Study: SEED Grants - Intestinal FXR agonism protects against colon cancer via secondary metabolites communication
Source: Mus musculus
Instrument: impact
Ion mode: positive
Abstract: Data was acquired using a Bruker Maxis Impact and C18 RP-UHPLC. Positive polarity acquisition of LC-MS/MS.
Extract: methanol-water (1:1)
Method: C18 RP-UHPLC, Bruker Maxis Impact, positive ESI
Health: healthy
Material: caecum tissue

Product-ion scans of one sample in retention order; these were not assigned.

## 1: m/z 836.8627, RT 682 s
strong (>30%): 117.0919 157.1208 175.1331 215.1468 233.1761 291.2170 389.2528 438.2878 447.2964 496.3331 505.3345 525.3547 554.3690 563.3749 612.4145 621.4198 670.4591 679.4623 737.5008 795.5470
medium (5-30%): 115.0756 255.1562 409.2635 467.3124 513.0093 525.8515 545.3642 554.8704 583.3969 583.8937 641.9323 699.4811 699.9725 738.5125 757.5164 796.5462

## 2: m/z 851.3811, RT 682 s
strong (>30%): 117.0894 175.1328 233.1765 291.2166 554.3731 563.3780 583.3909 621.4152 641.4419 679.4594 699.4758 737.5137
medium (5-30%): 115.0771 186.1256 215.1606 244.1693 273.1872 313.1996 389.2514 447.2914 467.3105 505.3424 506.3446 525.3548 545.3682 554.8801 612.4192 622.4258 641.9385 680.4681 699.9739 728.4985 729.0038 757.5212 795.5443 796.5504

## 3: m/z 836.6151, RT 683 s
strong (>30%): 115.0749 117.0924 175.1330 186.1229 233.1747 291.2168 380.2419 389.2509 409.2675 429.2848 447.2916 467.3074 496.3280 496.8374 505.3368 525.3530 554.3699 554.8734 563.3765 583.3915 583.8952 612.4104 621.4152 641.4328 641.9395 679.4620 680.4623 699.4784 737.5009 796.5441
medium (5-30%): 244.1690 371.2432 438.7898 532.0228 670.4648 815.5582

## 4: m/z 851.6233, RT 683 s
strong (>30%): 115.0753 117.0898 175.1325 186.1235 233.1744 291.2164 389.2527 447.2933 496.3266 505.3365 525.3503 554.3721 563.3784 621.4218 641.4369 679.4663 699.4760 728.4948 737.5108 795.5460
medium (5-30%): 157.1218 313.2005 409.2643 438.2928 438.7863 467.3076 467.8066 496.8316 583.3909 583.8920 612.4126 612.9160 699.9764 758.0123 787.0400 844.5811

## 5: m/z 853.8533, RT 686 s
strong (>30%): 117.0907 157.1240 175.1332 186.1249 233.1743 244.1664 313.1967 389.2549 409.2631 435.2817 447.2932 467.3081 496.3298 505.3368 525.3488 525.8523 554.3699 563.3715 583.3870 583.8987 612.4166 612.9124 621.4217 641.4353 670.4576 679.4671 699.4719 729.0058 737.5012 757.5221 758.0259 795.5480
medium (5-30%): 215.1451 554.8661 738.5002 796.5444

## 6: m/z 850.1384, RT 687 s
strong (>30%): 117.0904 157.1227 175.1345 186.1217 215.1438 233.1759 291.2178 389.2530 447.2959 467.3079 505.3354 524.3463 563.3805 621.4229 670.4553 679.4616 699.4787 737.5056 795.5515
medium (5-30%): 115.0775 313.1973 331.2047 390.2552 487.3282 496.3293 525.3520 554.3812 554.8683 583.3942 612.4150 612.9170 641.4345 680.4648 738.5017 815.5566 816.0582

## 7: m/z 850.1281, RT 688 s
strong (>30%): 115.0759 117.0921 157.1237 175.1342 186.1231 233.1750 389.2560 438.2891 447.2919 467.3053 505.3340 525.3516 563.3769 583.3948 612.9147 621.4183 679.4650 737.5078 795.5388
medium (5-30%): 166.1257 195.1479 197.1136 291.2193 429.2822 474.3170 506.3349 512.6782 554.3701 554.8734 641.4357 670.4576 670.9582 680.4581 728.9929 738.5125 796.5594

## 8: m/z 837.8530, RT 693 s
strong (>30%): 117.0919 157.1239 175.1340 233.1774 291.2155 409.2685 487.3204 496.3308 505.3353 525.3508 563.3792 612.4138 621.4178 641.4351 679.4632 737.4948 795.5471
medium (5-30%): 115.0746 186.1237 244.1666 273.1870 313.1972 389.2460 447.2930 467.8055 554.3721 583.4019 583.8972 612.9146 622.4188 670.4551 670.9581 699.4817 729.0009 757.5151 796.5559

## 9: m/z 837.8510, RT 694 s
strong (>30%): 117.0919 157.1215 175.1342 186.1235 233.1750 291.2171 371.2396 389.2534 447.2933 467.3066 467.8114 473.9820 525.3522 554.3713 563.3762 612.4244 621.4167 641.4349 670.4595 679.4621 737.5016 738.5112 786.5423 795.5471
medium (5-30%): 115.0766 429.2885 496.3264 505.3333 525.8521 545.3619 583.3897 583.8976 641.9400 699.4785 728.9943 787.0472

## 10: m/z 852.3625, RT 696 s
strong (>30%): 117.0916 175.1346 233.1745 447.2938 505.3317 525.3466 554.3680 621.4201 737.5012 795.5447
medium (5-30%): 186.1220 215.1433 244.1630 291.2162 389.2570 438.2859 473.9787 496.3297 525.8529 545.3662 554.8723 563.3812 583.3945 583.9011 612.4130 612.9222 641.4313 642.4386 670.4604 670.9584 679.4656 699.4728 699.9871 728.4910 758.5154 796.5618

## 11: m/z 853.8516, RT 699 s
strong (>30%): 115.0758 117.0920 157.1207 175.1339 186.1221 233.1751 291.2169 371.2408 389.2551 438.2867 447.2953 467.3076 496.3239 505.3394 525.3498 554.3680 563.3759 583.3986 583.8851 612.4169 621.4201 641.4402 679.4603 699.4747 728.4970 737.5029 758.0250 795.5494
medium (5-30%): 409.2702 467.8112 487.3187 512.6756 513.0092 525.8472 554.8746 670.9624

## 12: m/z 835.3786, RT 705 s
strong (>30%): 117.0905 175.1346 186.1252 233.1738 505.3372 563.3772 612.4070 641.4338 679.4637 795.5507
medium (5-30%): 115.0776 166.1277 215.1475 255.1569 291.2180 313.2005 331.2073 389.2522 390.2495 438.2878 447.2919 467.3023 496.3316 525.3448 553.8710 554.8713 564.3835 583.3929 612.9221 621.4137 622.4208 670.4485 728.4926 728.9966 737.5014 738.5009

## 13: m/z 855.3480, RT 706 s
strong (>30%): 117.0928 157.1222 175.1337 186.1211 233.1759 291.2185 380.2469 389.2532 438.2862 447.2962 467.3106 496.3244 496.8293 505.3398 525.8558 554.3786 563.3766 583.3947 583.8974 612.4169 621.4239 641.4337 641.9349 670.4591 670.9507 679.4692 699.4744 699.9763 728.4996 737.5089 738.4939 786.5272 787.0392 795.5385 853.5861 855.3398

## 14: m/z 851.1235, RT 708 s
strong (>30%): 117.0911 175.1326 186.1237 233.1738 447.2929 505.3360 525.3554 563.3709 621.4191 679.4643 737.5025 795.5430
medium (5-30%): 115.0764 157.1246 166.1277 176.1368 215.1480 234.1769 291.2144 380.2419 389.2485 409.2662 429.2838 467.3140 525.8475 554.3726 583.3859 583.8903 612.4127 612.9189 613.4149 641.4334 641.9352 728.4875 738.5096 796.5499

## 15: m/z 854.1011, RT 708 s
strong (>30%): 117.0917 157.1239 175.1324 186.1225 233.1742 371.2390 380.2487 389.2499 409.2664 447.2953 467.3054 496.3264 505.3367 563.3729 583.3947 583.8953 612.4139 612.9186 621.4160 641.4344 679.4559 728.4933 737.5058 795.5453
medium (5-30%): 115.0772 215.1436 291.2172 525.3519 525.8535 551.3694 564.3856 670.9614 699.4806 699.9770 738.5175 844.5778

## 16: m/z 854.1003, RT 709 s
strong (>30%): 117.0920 157.1231 175.1326 186.1232 233.1746 389.2523 438.2851 467.3114 505.3343 525.3538 554.8755 563.3753 583.8954 612.4068 621.4208 641.4329 679.4686 737.5011 795.5445
medium (5-30%): 291.2201 313.1987 371.2418 415.9431 429.2838 447.2953 467.8116 506.3357 512.6773 525.8532 583.3911 590.3927 670.4501 699.4799 757.5273 758.0274 787.0412

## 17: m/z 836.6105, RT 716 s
strong (>30%): 117.0914 175.1300 233.1741 389.2451 447.2961 496.3301 641.4335 670.4519 737.5034
medium (5-30%): 115.0744 157.1208 186.1257 195.1485 234.1808 371.2390 380.2443 416.2794 435.2840 438.2946 467.8139 487.3300 505.3334 563.3795 583.3881 584.4026 612.4220 612.9184 621.4177 679.4574 699.4680 700.4764 738.5003 757.5167 786.5381 787.0407 795.5460

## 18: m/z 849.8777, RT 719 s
strong (>30%): 115.0767 117.0909 157.1234 175.1324 186.1237 233.1747 438.2862 447.2950 505.3348 554.3684 563.3771 583.3941 621.4224 679.4612 737.5040 795.5493
medium (5-30%): 273.1866 291.2199 389.2510 409.2694 429.2839 467.3054 496.3308 496.8341 545.3553 564.3808 612.4111 641.4286 641.9372 670.4510 670.9612 699.4745 699.9806 728.4977 738.5106 796.5464

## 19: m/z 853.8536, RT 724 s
strong (>30%): 117.0904 175.1327 186.1224 233.1756 380.2458 389.2514 409.2678 435.2860 438.2905 447.2924 454.9663 467.3099 493.3235 493.6620 496.3279 505.3373 513.0079 525.3498 554.3693 554.8726 563.3768 583.3924 583.8934 612.4174 612.9183 621.4215 641.4374 670.4523 670.9512 679.4557 699.9751 728.4951 757.5211 795.5453 815.5610 816.0602

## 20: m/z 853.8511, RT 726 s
strong (>30%): 117.0924 175.1301 380.2476 389.2493 409.2606 415.9375 438.2858 447.2890 473.9803 487.3249 493.3237 493.6669 496.3282 505.3402 512.6775 513.0094 525.3476 526.3510 532.0199 532.3602 554.3671 554.8734 570.7122 583.3903 612.4214 612.9096 641.4357 641.9362 670.4467 670.9602 728.5027 737.5009 757.5101 758.0201 795.5466 815.5614

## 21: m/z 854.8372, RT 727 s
strong (>30%): 854.8402
medium (5-30%): 226.9510 496.3269 612.4109 641.4387 699.9751 845.0842
weak (<5%): 117.0903 351.2223 409.2676 409.7680 415.9384 438.7927 447.2927 467.3072 474.3138 493.6646 496.8187 513.0074 513.3447 525.3508 525.8549 554.3711 554.8748 583.3880 583.8919 590.0596 621.4211 641.9329 699.4728 728.4923 729.0076 757.5063 787.0423 840.0780 840.5820

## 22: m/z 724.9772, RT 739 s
strong (>30%): 701.9615 703.9612
medium (5-30%): 582.0152 602.0236 681.9561 683.9530 685.9448 702.9645 704.9565 711.9589 713.9517
weak (<5%): 495.8951 637.9500 639.9534 661.9486 663.9515 684.9661 712.9476 724.9782

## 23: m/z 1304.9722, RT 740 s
strong (>30%): 701.9601 703.9625
medium (5-30%): 683.9549 685.9456 702.9684 711.9594 1304.9724
weak (<5%): 681.9617 684.9536 704.9688 712.9579 713.9528

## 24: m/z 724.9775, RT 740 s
strong (>30%): 701.9591 703.9599
medium (5-30%): 582.0199 602.0227 663.9481 681.9529 683.9508 685.9427 702.9641 711.9556
weak (<5%): 619.9420 622.0297 637.9512 682.9595 684.9598 704.9709 712.9608 713.9597 724.9721

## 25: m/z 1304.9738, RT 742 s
strong (>30%): 701.9619 703.9607
medium (5-30%): 683.9496 685.9483 702.9607 704.9606 711.9572 1304.9707
weak (<5%): 681.9590 684.9559 713.9537
